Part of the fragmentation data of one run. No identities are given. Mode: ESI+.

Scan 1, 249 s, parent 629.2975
<peaks>
629.2964; 100
569.2734; 81
537.2460; 74
597.2676; 54
570.2787; 37
538.2492; 35
510.2577; 24
598.2734; 23
509.2517; 22
595.2504; 22
525.2825; 20
541.2399; 17
542.2841; 14
511.2684; 14
596.2546; 11
548.2625; 10
564.2342; 9
477.2151; 8
626.2982; 8
526.2891; 8
626.5109; 8
539.2552; 8
627.2891; 7
571.2778; 7
508.2445; 7
543.2896; 7
519.2382; 7
555.2504; 6
601.3035; 6
444.2222; 6
494.2474; 6
493.2564; 6
552.2477; 6
512.2722; 5
554.2534; 5
587.2234; 5
</peaks>

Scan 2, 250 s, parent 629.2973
<peaks>
629.2972; 100
569.2729; 88
537.2462; 81
597.2701; 50
570.2749; 30
538.2499; 30
598.2717; 22
510.2580; 19
509.2508; 19
511.2627; 17
525.2807; 11
542.2834; 10
541.2426; 10
601.2994; 9
539.2529; 8
526.2837; 7
508.2441; 7
554.2515; 6
571.2802; 6
478.2337; 6
543.2842; 5
595.2538; 5
599.2748; 5
495.2341; 4
423.2117; 4
482.2223; 4
512.2677; 4
494.2319; 4
602.3016; 4
477.2244; 3
552.2574; 3
424.2108; 3
626.5133; 3
523.2269; 3
553.2451; 3
596.2524; 3
</peaks>

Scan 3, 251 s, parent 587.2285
<peaks>
587.2281; 100
511.2084; 20
483.2123; 15
543.2347; 14
484.2185; 12
527.2036; 11
512.2128; 8
455.2177; 8
482.2060; 6
500.2155; 6
528.2078; 5
456.2210; 5
481.1979; 4
544.2383; 4
485.2208; 2
496.1812; 2
545.2447; 2
514.2314; 2
487.2151; 2
159.0891; 2
499.2147; 2
529.2189; 1
457.2297; 1
207.1165; 1
145.0739; 1
454.2121; 1
513.2170; 1
440.1897; 1
135.0871; 1
131.0532; 1
498.1933; 1
441.2034; 1
157.0745; 1
486.2001; 1
175.1222; 1
171.0914; 1
</peaks>

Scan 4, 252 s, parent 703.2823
<peaks>
184.0497; 100
185.0546; 24
659.2946; 17
644.2655; 16
124.9685; 12
584.2314; 7
660.2941; 7
583.2375; 7
542.2381; 7
645.2645; 7
585.2527; 6
643.2484; 6
257.0962; 6
537.2416; 6
701.3474; 5
587.2677; 5
627.2924; 5
601.2582; 4
611.2836; 4
599.2661; 4
701.2892; 4
186.0591; 4
121.0695; 4
557.2542; 4
637.2588; 4
</peaks>

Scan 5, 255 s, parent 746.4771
<peaks>
563.4054; 100
146.9531; 75
746.4722; 46
687.4034; 46
541.4268; 35
688.3936; 32
564.4076; 17
565.4061; 16
542.4227; 16
743.4661; 15
184.0500; 14
133.0704; 8
87.0639; 7
744.4698; 7
91.0185; 6
689.4250; 5
164.9665; 5
219.1873; 5
135.0877; 5
289.2021; 5
439.2176; 5
</peaks>

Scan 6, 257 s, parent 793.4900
<peaks>
793.4913; 100
184.0510; 46
613.4210; 10
791.4733; 7
146.9520; 7
607.2938; 5
185.0557; 5
608.2903; 4
791.5782; 4
194.9820; 3
614.4263; 3
543.2779; 3
610.4581; 3
</peaks>

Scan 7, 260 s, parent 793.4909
<peaks>
793.4904; 100
491.2570; 20
543.2894; 9
492.2621; 7
184.0499; 5
544.2937; 4
307.2151; 3
493.2649; 1
194.9817; 1
308.2170; 1
469.2756; 1
135.0873; 1
107.0510; 1
133.0712; 1
95.0536; 1
121.0677; 1
737.4172; 1
613.4258; 1
136.0904; 1
185.0164; 1
124.0519; 1
159.0885; 1
123.0859; 1
91.0010; 1
215.1616; 1
791.4531; 1
545.2891; 1
</peaks>

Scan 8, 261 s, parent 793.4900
<peaks>
793.4907; 100
491.2567; 22
543.2916; 8
184.0490; 7
492.2605; 5
544.2937; 3
135.0864; 1
145.0224; 1
133.0685; 1
185.0179; 1
185.0540; 1
307.2115; 1
91.0040; 1
469.2752; 1
493.2725; 1
183.0430; 1
145.0729; 1
108.9938; 1
631.4116; 1
96.9944; 1
121.0674; 1
127.0093; 1
</peaks>

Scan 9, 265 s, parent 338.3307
<peaks>
135.0873; 100
338.3317; 98
95.0499; 89
97.0662; 89
149.1040; 87
121.0693; 81
93.0343; 80
83.0478; 73
97.0294; 60
107.0522; 59
100.0413; 58
114.0593; 57
139.0824; 53
111.0482; 49
303.2898; 49
109.0675; 47
111.0842; 43
142.0947; 42
163.1223; 39
125.0651; 37
81.0320; 35
321.3026; 30
153.0989; 29
296.3167; 29
86.0230; 28
170.1295; 26
128.0768; 26
69.0294; 24
123.0853; 23
85.0639; 23
177.1384; 22
191.1571; 19
167.1157; 17
98.0685; 16
156.1109; 15
205.1740; 13
</peaks>

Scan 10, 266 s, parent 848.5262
<peaks>
665.4527; 100
146.9540; 58
666.4568; 41
789.4492; 34
848.5214; 33
790.4553; 25
643.4735; 10
487.2206; 8
791.4664; 6
667.4585; 6
86.0593; 6
184.0497; 6
359.2437; 5
201.1405; 4
644.4728; 3
131.0547; 3
645.4854; 3
119.0534; 3
311.2442; 3
337.2635; 3
164.9661; 3
668.4550; 3
173.1060; 2
121.0718; 2
524.3101; 2
171.0872; 2
573.2511; 2
79.0155; 2
665.3291; 2
157.0690; 2
385.2625; 2
118.0366; 2
</peaks>

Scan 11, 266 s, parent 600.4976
<peaks>
600.5007; 100
336.3143; 88
109.0682; 50
402.3635; 23
337.3228; 22
247.1493; 20
122.0663; 20
95.0135; 18
430.3720; 18
582.4838; 18
150.0619; 18
446.3973; 18
137.0676; 15
431.3634; 15
403.3699; 12
598.3975; 12
270.9680; 11
94.0312; 10
302.2004; 10
374.3341; 9
155.0800; 9
183.0898; 9
161.0691; 8
205.1450; 8
110.0726; 8
447.3958; 8
542.4596; 7
583.4821; 7
93.0351; 7
320.2125; 7
165.0662; 7
127.0824; 7
163.0860; 7
179.0761; 7
196.0779; 6
229.1390; 6
</peaks>

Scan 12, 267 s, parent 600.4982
<peaks>
109.0679; 100
336.3155; 68
600.4990; 65
337.3167; 57
402.3689; 54
94.0286; 49
122.0649; 45
430.3624; 42
288.9850; 34
597.2964; 33
137.0659; 32
187.0878; 28
270.9684; 28
221.1325; 25
124.0147; 25
199.1298; 24
527.2120; 23
148.0496; 22
345.0073; 21
124.0572; 21
135.0513; 21
150.0652; 21
247.1516; 21
582.4850; 20
228.9530; 19
119.0544; 18
147.0540; 18
266.1653; 18
271.1892; 18
</peaks>

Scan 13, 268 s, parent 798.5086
<peaks>
184.0495; 100
615.4385; 71
146.9536; 45
616.4392; 35
739.4348; 34
798.5076; 33
795.5055; 24
796.5118; 19
740.4327; 13
185.0526; 13
437.2061; 11
593.4621; 10
594.4606; 7
86.0615; 7
617.4406; 7
119.0518; 5
592.2640; 4
741.4446; 4
595.4638; 3
164.9651; 3
309.2227; 3
310.2334; 3
745.4940; 2
81.0350; 2
181.0008; 2
496.2750; 2
415.2232; 2
131.0554; 2
109.0684; 2
</peaks>

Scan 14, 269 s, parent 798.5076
<peaks>
184.0498; 100
795.5073; 87
615.4369; 65
796.5078; 59
146.9526; 30
739.4363; 29
616.4445; 27
798.5070; 27
593.4568; 8
740.4315; 7
617.4412; 5
164.9661; 5
86.0586; 4
741.4362; 4
309.2263; 3
438.2022; 3
594.4581; 3
124.9681; 2
437.1952; 2
87.0618; 2
163.0474; 2
185.0548; 2
524.1932; 2
95.0508; 2
543.2982; 2
</peaks>

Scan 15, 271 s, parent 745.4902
<peaks>
745.4893; 100
184.0502; 33
437.1153; 3
194.9816; 3
146.9563; 2
743.5086; 2
743.3875; 2
577.5168; 2
743.4556; 2
689.4670; 2
124.9673; 2
185.0466; 2
495.2894; 1
439.1840; 1
743.6046; 1
742.5754; 1
543.4390; 1
565.4207; 1
124.0888; 1
309.2597; 1
81.0299; 1
121.0703; 1
427.2111; 1
357.1080; 1
689.4216; 1
149.1008; 1
225.0521; 1
566.4114; 1
</peaks>

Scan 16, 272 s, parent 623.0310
<peaks>
623.0325; 100
540.0035; 91
558.0149; 41
477.9837; 39
393.9615; 19
455.9801; 19
475.9887; 19
415.9656; 13
413.9763; 11
331.9441; 9
351.9520; 9
541.0087; 8
329.9482; 8
457.9756; 6
373.2222; 6
411.9788; 6
287.9316; 6
478.9846; 5
311.9344; 5
352.9289; 5
245.9192; 5
559.0174; 5
247.9129; 4
391.9641; 4
621.3242; 4
373.9511; 4
395.9544; 4
371.9615; 4
125.9603; 3
289.9312; 3
536.2328; 3
</peaks>

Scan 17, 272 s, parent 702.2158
<peaks>
355.0596; 100
299.0482; 56
359.0184; 52
223.0444; 38
184.0499; 36
356.0600; 34
284.9954; 26
371.0917; 21
357.0576; 20
429.0825; 18
360.0191; 17
225.0243; 16
300.0490; 15
361.0177; 13
167.0303; 12
297.0685; 11
373.0742; 10
224.0447; 9
301.0464; 9
430.0832; 9
285.9946; 8
303.0059; 7
431.0833; 6
445.1152; 5
286.9919; 5
298.0701; 5
281.0358; 5
91.0212; 4
341.0068; 4
372.0927; 4
226.0261; 4
239.0761; 4
266.9825; 3
149.0165; 3
374.0739; 3
73.0071; 3
</peaks>

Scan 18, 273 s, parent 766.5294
<peaks>
766.5284; 100
184.0503; 52
185.0535; 5
763.5641; 3
764.6420; 3
309.2293; 3
201.1426; 3
379.1631; 3
594.4598; 3
664.4659; 3
</peaks>

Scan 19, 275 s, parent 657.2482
<peaks>
654.2833; 100
655.2833; 46
594.2628; 23
639.2332; 13
593.2729; 13
607.2845; 13
595.2587; 11
552.2090; 11
579.2166; 10
592.2669; 10
533.2469; 8
607.2080; 7
519.4395; 6
640.2402; 6
653.2812; 5
459.2128; 5
581.2080; 5
606.2820; 5
641.2419; 4
580.2294; 4
553.2120; 4
460.2248; 3
622.2618; 3
608.2864; 3
551.2112; 3
543.2423; 3
582.2159; 2
601.3203; 2
519.2327; 2
608.2006; 2
547.2558; 2
610.2169; 2
461.2269; 2
492.1800; 2
492.2387; 2
548.2795; 2
</peaks>

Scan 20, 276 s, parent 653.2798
<peaks>
653.2811; 100
593.2574; 23
551.2076; 11
606.2839; 11
594.2619; 8
607.2897; 5
547.2642; 4
552.2135; 3
595.2596; 3
459.2129; 3
519.2341; 2
623.2371; 2
621.2483; 2
638.2551; 2
460.2147; 2
625.2846; 2
548.2723; 2
507.2155; 1
546.2618; 1
506.2070; 1
578.2400; 1
553.2112; 1
579.2451; 1
491.1831; 1
533.2372; 1
574.2545; 1
624.2416; 1
608.2872; 1
545.2515; 1
492.1862; 1
650.3396; 1
622.2523; 1
639.2549; 1
505.2059; 1
520.2353; 1
493.1971; 1
</peaks>

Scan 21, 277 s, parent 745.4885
<peaks>
184.0507; 100
745.4902; 77
577.5158; 20
565.4262; 16
492.2586; 11
194.9816; 11
491.2551; 11
336.3163; 10
578.5176; 9
566.4216; 7
493.2689; 7
185.0558; 7
369.2260; 6
689.4179; 6
86.0591; 5
543.4521; 5
219.2006; 5
495.2859; 5
170.0307; 5
240.1682; 5
135.0896; 4
153.0633; 4
121.0700; 4
743.5400; 4
338.3259; 4
497.3132; 4
</peaks>

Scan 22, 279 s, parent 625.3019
<peaks>
622.0289; 100
623.0312; 28
625.3023; 14
551.2624; 14
540.0031; 13
477.9832; 5
552.2655; 5
558.0118; 5
393.9628; 4
578.2536; 4
491.2049; 4
475.9893; 3
455.9807; 3
463.2083; 3
541.0074; 3
415.9615; 3
593.2748; 2
413.9698; 2
579.2517; 2
331.9414; 2
492.2101; 2
351.9508; 1
475.2062; 1
245.9216; 1
559.0131; 1
518.2256; 1
490.2313; 1
523.2614; 1
289.9263; 1
457.9811; 1
</peaks>

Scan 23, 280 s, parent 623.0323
<peaks>
623.0323; 100
540.0040; 87
477.9837; 40
558.0157; 35
475.9881; 20
393.9634; 19
455.9815; 16
413.9677; 15
415.9633; 13
541.0030; 12
351.9495; 10
331.9425; 10
289.9295; 6
457.9770; 6
336.3132; 6
478.9828; 5
287.9347; 4
353.9452; 4
373.9548; 4
395.9604; 4
</peaks>

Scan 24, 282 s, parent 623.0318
<peaks>
540.0035; 100
623.0317; 98
477.9829; 42
558.0143; 34
393.9623; 22
475.9904; 21
455.9823; 20
413.9702; 16
415.9649; 14
541.0068; 12
331.9402; 11
336.3161; 9
351.9494; 8
291.9248; 6
290.9124; 6
457.9767; 6
287.9317; 5
395.9570; 5
353.9456; 5
411.9741; 5
559.0173; 5
289.9269; 5
311.9348; 4
329.9495; 4
478.9802; 4
274.9145; 4
125.9622; 4
309.9393; 4
269.9204; 4
</peaks>

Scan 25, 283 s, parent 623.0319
<peaks>
623.0317; 100
540.0027; 98
558.0147; 36
477.9835; 35
475.9902; 20
393.9604; 19
455.9809; 18
413.9693; 16
415.9649; 14
331.9424; 12
541.0060; 11
457.9782; 7
336.3143; 7
351.9490; 7
287.9346; 5
311.9321; 5
333.9384; 5
352.9353; 5
373.9539; 4
395.9567; 4
245.9169; 4
329.9461; 4
291.9229; 4
125.9603; 4
289.9286; 4
478.9785; 4
353.9411; 3
269.9207; 3
</peaks>

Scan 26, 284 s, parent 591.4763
<peaks>
457.3992; 100
458.4013; 31
310.2995; 13
401.3338; 12
439.3870; 10
397.3735; 7
533.2505; 6
459.4074; 6
159.0901; 5
383.3231; 4
440.3914; 4
187.1260; 3
534.2574; 3
145.0733; 3
165.0654; 3
402.3323; 3
187.0896; 2
327.3245; 2
311.3033; 2
173.1082; 2
133.0723; 2
161.0698; 2
131.0568; 2
175.0873; 2
309.3118; 2
119.0541; 2
171.0907; 2
189.1058; 2
201.1410; 2
185.1089; 2
398.3770; 2
396.3671; 1
411.3591; 1
591.4737; 1
460.4107; 1
371.3211; 1
</peaks>

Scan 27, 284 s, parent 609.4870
<peaks>
305.2708; 100
475.4102; 89
607.2906; 67
109.0676; 49
476.4132; 27
306.2741; 25
547.2685; 22
109.0316; 19
137.0672; 13
133.0720; 13
548.2711; 12
321.3048; 8
457.4007; 8
179.0810; 7
95.0493; 6
135.0872; 6
127.0807; 6
107.0504; 6
461.2266; 5
151.0847; 5
458.4027; 5
123.0505; 4
477.4136; 4
110.0712; 4
155.0804; 4
81.0317; 4
123.0859; 4
287.2549; 4
93.0332; 3
97.0657; 3
460.2200; 3
83.0480; 3
121.0703; 3
145.0719; 3
505.2279; 3
137.0324; 3
</peaks>

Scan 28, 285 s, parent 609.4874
<peaks>
607.2903; 100
109.0678; 86
411.3548; 55
591.4774; 41
383.3223; 34
439.3508; 34
547.2685; 33
305.2711; 28
159.0892; 24
145.0728; 24
137.0665; 19
179.0828; 19
161.0704; 18
357.3064; 18
133.0712; 18
157.0749; 17
548.2736; 16
187.0878; 16
592.4742; 15
173.1085; 15
412.3580; 15
383.3572; 15
135.0512; 14
475.4093; 14
173.0711; 14
215.1222; 14
421.3406; 14
355.3284; 13
147.0530; 13
197.1098; 13
171.0911; 12
151.0482; 12
119.0539; 12
609.4830; 11
201.1045; 11
109.0326; 11
</peaks>

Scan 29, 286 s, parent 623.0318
<peaks>
623.0320; 100
540.0034; 100
477.9830; 34
558.0142; 28
393.9619; 20
455.9819; 20
475.9883; 17
415.9644; 12
541.0060; 12
413.9687; 12
351.9507; 8
331.9435; 7
336.3170; 7
373.9554; 6
247.9158; 5
457.9772; 5
311.9368; 5
287.9340; 4
478.9789; 4
391.9644; 4
353.9434; 4
559.0205; 4
292.9062; 4
245.9215; 4
</peaks>

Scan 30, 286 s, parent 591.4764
<peaks>
310.2977; 100
591.4764; 77
533.2534; 69
457.3972; 61
534.2557; 30
151.0486; 27
159.0890; 25
161.0691; 24
221.1334; 22
189.1037; 21
157.0732; 21
357.3067; 20
311.3008; 19
327.3251; 19
133.0705; 19
383.3200; 19
458.4047; 18
411.3513; 17
145.0736; 16
179.0826; 16
588.2371; 15
309.3161; 15
573.4636; 14
123.0498; 14
207.1168; 14
412.3584; 13
185.1084; 12
203.1212; 12
165.0637; 12
163.0842; 12
121.0701; 11
274.1817; 10
149.0682; 10
173.1063; 10
187.0882; 9
461.2321; 9
</peaks>

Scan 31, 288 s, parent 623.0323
<peaks>
623.0316; 100
540.0035; 95
477.9846; 35
558.0131; 26
393.9630; 23
336.3157; 22
475.9880; 21
455.9816; 17
541.0098; 14
413.9659; 13
351.9477; 9
331.9431; 8
566.4927; 8
457.9792; 8
415.9651; 7
478.9775; 7
269.9186; 6
309.9360; 5
289.9272; 5
287.9339; 5
274.9128; 5
373.9552; 5
329.9433; 4
352.9341; 4
477.0005; 4
</peaks>

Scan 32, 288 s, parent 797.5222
<peaks>
184.0502; 100
797.5260; 33
495.2900; 6
86.0600; 3
124.9699; 3
496.2847; 3
543.2936; 3
311.2419; 3
130.1302; 2
104.0736; 2
123.0537; 2
132.1103; 2
185.0578; 2
440.2000; 2
</peaks>

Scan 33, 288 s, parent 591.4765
<peaks>
310.2983; 100
533.2531; 55
457.4024; 51
327.3231; 24
588.2307; 20
311.3015; 17
534.2559; 17
309.3124; 13
591.4708; 10
460.2221; 10
505.2190; 8
187.0862; 8
221.1353; 8
458.4038; 8
109.0658; 7
589.2441; 7
207.1183; 7
184.0506; 6
520.2623; 6
328.3290; 6
513.2140; 6
461.2331; 6
107.0502; 6
171.0927; 6
173.1109; 6
439.3802; 6
119.0571; 5
535.2560; 5
483.2053; 5
411.3465; 5
401.3343; 5
157.0726; 5
261.2003; 5
531.2305; 5
565.2925; 5
209.1367; 4
</peaks>

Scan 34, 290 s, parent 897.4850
<peaks>
897.4848; 100
593.2748; 26
594.2776; 15
837.4613; 9
533.2568; 7
592.2667; 6
838.4747; 4
595.2808; 3
894.4967; 3
299.2437; 3
305.2001; 3
895.4860; 3
145.0737; 2
459.2104; 2
809.4564; 2
649.3091; 2
575.2604; 2
605.2316; 2
668.3223; 2
306.1963; 2
894.5880; 2
536.4875; 1
621.2758; 1
562.2488; 1
609.2583; 1
667.2982; 1
607.2937; 1
839.4820; 1
534.2518; 1
893.6064; 1
608.2812; 1
657.3446; 1
535.2487; 1
139.0886; 1
146.9535; 1
489.2634; 1
</peaks>

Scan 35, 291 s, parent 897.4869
<peaks>
897.4863; 100
593.2744; 52
594.2780; 35
592.2688; 14
534.2569; 11
533.2509; 10
595.2771; 9
305.1997; 7
894.4968; 6
837.4644; 4
838.4676; 3
895.4975; 3
893.5927; 2
460.2184; 2
596.2866; 2
894.5858; 2
535.2589; 2
893.5024; 2
895.5832; 2
717.4921; 1
107.0516; 1
607.2775; 1
608.2491; 1
311.2632; 1
605.2423; 1
133.0775; 1
459.2077; 1
866.4832; 1
575.2601; 1
146.9524; 1
462.2287; 1
561.2534; 1
839.4635; 1
517.2581; 1
520.2387; 1
649.2910; 1
</peaks>

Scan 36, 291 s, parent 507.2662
<peaks>
194.9799; 100
313.2611; 57
505.2491; 19
176.9678; 14
311.2445; 13
314.2648; 10
413.1967; 8
312.2485; 4
507.2695; 4
257.2293; 4
415.2067; 4
487.2430; 4
95.0526; 3
97.0646; 3
109.0676; 3
169.0615; 3
195.9833; 3
447.2647; 2
451.2839; 2
89.0234; 2
196.9841; 2
</peaks>

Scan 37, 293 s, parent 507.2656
<peaks>
194.9801; 100
313.2597; 47
311.2469; 12
505.2519; 11
176.9681; 7
314.2663; 6
507.2652; 6
95.0501; 4
413.1993; 4
195.9804; 4
275.2416; 4
192.9640; 3
312.2464; 3
431.2018; 3
505.3123; 3
239.2179; 3
115.0066; 3
137.0987; 3
85.0653; 2
111.0843; 2
155.0768; 2
315.2709; 2
269.0223; 2
391.1882; 2
133.0714; 2
233.0686; 2
196.9855; 2
348.2127; 2
</peaks>

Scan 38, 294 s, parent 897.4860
<peaks>
897.4875; 100
593.2718; 49
594.2783; 39
894.4913; 32
533.2548; 22
895.5029; 20
893.4857; 12
592.2703; 11
623.2531; 9
534.2513; 9
608.2578; 8
838.4665; 7
595.2844; 7
895.5739; 6
878.4753; 5
535.2547; 5
</peaks>

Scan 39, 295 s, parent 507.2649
<peaks>
194.9813; 100
313.2608; 48
176.9674; 15
314.2618; 14
505.2481; 11
311.2458; 11
507.2643; 11
269.0273; 7
195.9847; 6
109.0684; 6
83.0490; 5
413.1914; 5
277.1284; 5
337.2617; 5
111.0822; 4
505.3323; 3
125.1022; 3
219.1893; 3
192.9678; 3
115.0459; 3
315.2687; 2
</peaks>

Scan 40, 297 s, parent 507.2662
<peaks>
194.9804; 100
313.2603; 37
176.9681; 14
314.2651; 12
311.2461; 10
505.2502; 10
507.2610; 6
413.2026; 4
195.9825; 4
418.7758; 4
315.2678; 4
269.0219; 4
431.2098; 3
111.0486; 3
275.2462; 3
257.2294; 3
505.3303; 3
93.0334; 3
103.0415; 2
123.0517; 2
120.9340; 2
149.1056; 2
</peaks>

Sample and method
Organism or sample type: Pseudo-nitzschia multistriata
Mass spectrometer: impact HD
Preparation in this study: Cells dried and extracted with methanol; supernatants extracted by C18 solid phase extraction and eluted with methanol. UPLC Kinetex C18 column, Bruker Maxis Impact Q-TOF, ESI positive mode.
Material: cells (endometabolome)
Title: Pseudo-nitzschia multistriata
